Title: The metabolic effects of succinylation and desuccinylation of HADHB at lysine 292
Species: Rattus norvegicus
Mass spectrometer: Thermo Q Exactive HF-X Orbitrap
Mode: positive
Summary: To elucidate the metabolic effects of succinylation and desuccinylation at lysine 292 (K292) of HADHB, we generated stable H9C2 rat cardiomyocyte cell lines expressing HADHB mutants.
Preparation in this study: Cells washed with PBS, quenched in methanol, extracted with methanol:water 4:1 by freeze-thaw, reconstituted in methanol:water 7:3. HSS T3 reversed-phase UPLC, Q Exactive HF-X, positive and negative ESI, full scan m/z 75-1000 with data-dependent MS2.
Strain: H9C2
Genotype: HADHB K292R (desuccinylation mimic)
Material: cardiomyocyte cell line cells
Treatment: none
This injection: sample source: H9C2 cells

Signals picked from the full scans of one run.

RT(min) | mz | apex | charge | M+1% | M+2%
0.86 | 192.9615 | 3.6e6 | - | - | -
0.86 | 772.5647 | 3.5e6 | - | - | -
0.86 | 770.5742 | 3.4e6 | - | - | -
0.86 | 668.6280 | 3.0e6 | - | - | -
0.86 | 326.8741 | 2.4e6 | - | - | -
0.86 | 592.6148 | 2.4e6 | - | - | -
0.86 | 786.5464 | 2.2e6 | - | - | -
0.86 | 904.4493 | 1.5e6 | - | - | -
0.86 | 600.6638 | 1.2e6 | - | - | -
0.87 | 588.6272 | 5.8e6 | - | - | -
0.87 | 530.6668 | 5.7e6 | - | - | -
0.87 | 590.6136 | 4.8e6 | - | - | -
0.87 | 734.6566 | 2.4e6 | - | - | -
0.87 | 358.7730 | 1.9e6 | - | - | -
0.87 | 886.4861 | 1.8e6 | - | - | -
0.87 | 710.5249 | 1.8e6 | - | - | -
0.87 | 228.1290 | 1.7e6 | - | - | -
0.87 | 424.8220 | 1.6e6 | - | - | -
0.88 | 574.6424 | 9.6e6 | - | - | -
0.88 | 458.7162 | 8.3e6 | - | - | -
0.88 | 183.9751 | 5.2e6 | - | - | -
0.88 | 79.9905 | 4.2e6 | - | - | -
0.88 | 806.4795 | 4.0e6 | - | - | -
0.88 | 764.4899 | 3.8e6 | - | - | -
0.88 | 762.4968 | 3.2e6 | - | - | -
0.88 | 568.6577 | 3.2e6 | - | - | -
0.88 | 584.6354 | 2.5e6 | - | - | -
0.88 | 768.5789 | 2.5e6 | - | - | -
0.88 | 106.0460 | 2.3e6 | - | - | -
0.88 | 403.8178 | 2.1e6 | - | - | -
0.88 | 626.6190 | 2.0e6 | - | - | -
0.88 | 626.5348 | 1.8e6 | - | - | -
0.88 | 615.1353 | 1.5e6 | - | - | -
0.88 | 105.0385 | 1.4e6 | - | - | -
0.88 | 460.7638 | 1.2e6 | - | - | -
0.89 | 690.5524 | 1.0e7 | - | - | -
0.89 | 748.5211 | 6.4e6 | - | - | -
0.89 | 746.5250 | 5.2e6 | - | - | -
0.89 | 650.5724 | 3.4e6 | - | - | -
0.89 | 808.4726 | 3.3e6 | - | - | -
0.89 | 866.4304 | 3.2e6 | - | - | -
0.89 | 898.3629 | 1.9e6 | - | - | -
0.89 | 220.9231 | 1.4e6 | - | - | -
0.91 | 922.3952 | 3.0e6 | - | - | -
0.91 | 188.1758 | 3.0e6 | - | - | -
0.91 | 744.5347 | 2.7e6 | - | - | -
0.91 | 798.4127 | 2.6e6 | - | - | -
0.91 | 880.4115 | 2.4e6 | - | - | -
0.91 | 722.4865 | 2.1e6 | - | - | -
0.91 | 364.9168 | 1.9e6 | - | - | -
0.91 | 510.6202 | 1.9e6 | - | - | -
0.91 | 926.3901 | 1.8e6 | - | - | -
0.91 | 256.8375 | 1.4e6 | - | - | -
0.91 | 422.8736 | 1.3e6 | - | - | -
0.91 | 269.2087 | 1.3e6 | - | - | -
0.92 | 686.5679 | 5.0e6 | - | - | -
0.92 | 350.9854 | 3.4e6 | - | - | -
0.92 | 796.4184 | 2.4e6 | - | - | -
0.92 | 684.4960 | 2.4e6 | - | - | -
0.92 | 406.6815 | 2.0e6 | - | - | -
0.92 | 868.4206 | 1.9e6 | - | - | -
0.92 | 171.0993 | 1.5e6 | - | - | -
0.92 | 464.6424 | 1.3e6 | - | - | -
0.93 | 570.6582 | 1.0e7 | - | - | -
0.94 | 541.1236 | 2.5e6 | - | - | -
0.94 | 197.0787 | 2.1e6 | - | - | -
0.94 | 185.0419 | 1.8e6 | - | - | -
0.94 | 352.9847 | 1.3e6 | - | - | -
0.94 | 317.1156 | 1.3e6 | - | - | -
0.96 | 442.8757 | 1.1e7 | - | - | -
0.96 | 187.9993 | 5.9e6 | - | - | -
0.96 | 558.7929 | 4.9e6 | - | - | -
0.96 | 313.2352 | 4.0e6 | - | - | -
0.96 | 150.0141 | 3.2e6 | - | - | -
0.96 | 582.8341 | 2.4e6 | - | - | -
0.96 | 185.9608 | 1.6e6 | - | - | -
0.96 | 374.0381 | 1.4e6 | - | - | -
0.97 | 89.1079 | 9.7e6 | - | - | -
0.97 | 280.0926 | 7.7e6 | - | - | -
0.97 | 162.0503 | 7.1e6 | - | - | -
0.97 | 277.0624 | 7.1e6 | - | - | -
0.97 | 186.1180 | 6.2e6 | - | - | -
0.97 | 164.0080 | 5.2e6 | - | - | -
0.97 | 227.9440 | 3.8e6 | - | - | -
0.97 | 160.1813 | 3.6e6 | - | - | -
0.97 | 140.0679 | 3.5e6 | - | - | -
0.97 | 98.0969 | 2.4e6 | - | - | -
0.97 | 198.0854 | 2.1e6 | - | - | -
0.97 | 152.0318 | 1.9e6 | - | - | -
0.97 | 400.9842 | 1.7e6 | - | - | -
0.97 | 458.9430 | 1.6e6 | - | - | -
0.97 | 377.0058 | 1.2e6 | - | - | -
0.98 | 89.5072 | 1.2e7 | - | - | -
0.98 | 154.9906 | 1.1e7 | - | - | -
0.98 | 93.6023 | 1.1e7 | - | - | -
0.98 | 104.0710 | 1.0e7 | - | - | -
0.98 | 85.0892 | 1.0e7 | - | - | -
0.98 | 399.1460 | 7.8e6 | - | - | -
0.98 | 156.0766 | 6.4e6 | - | - | -
0.98 | 307.6523 | 6.2e6 | - | - | -
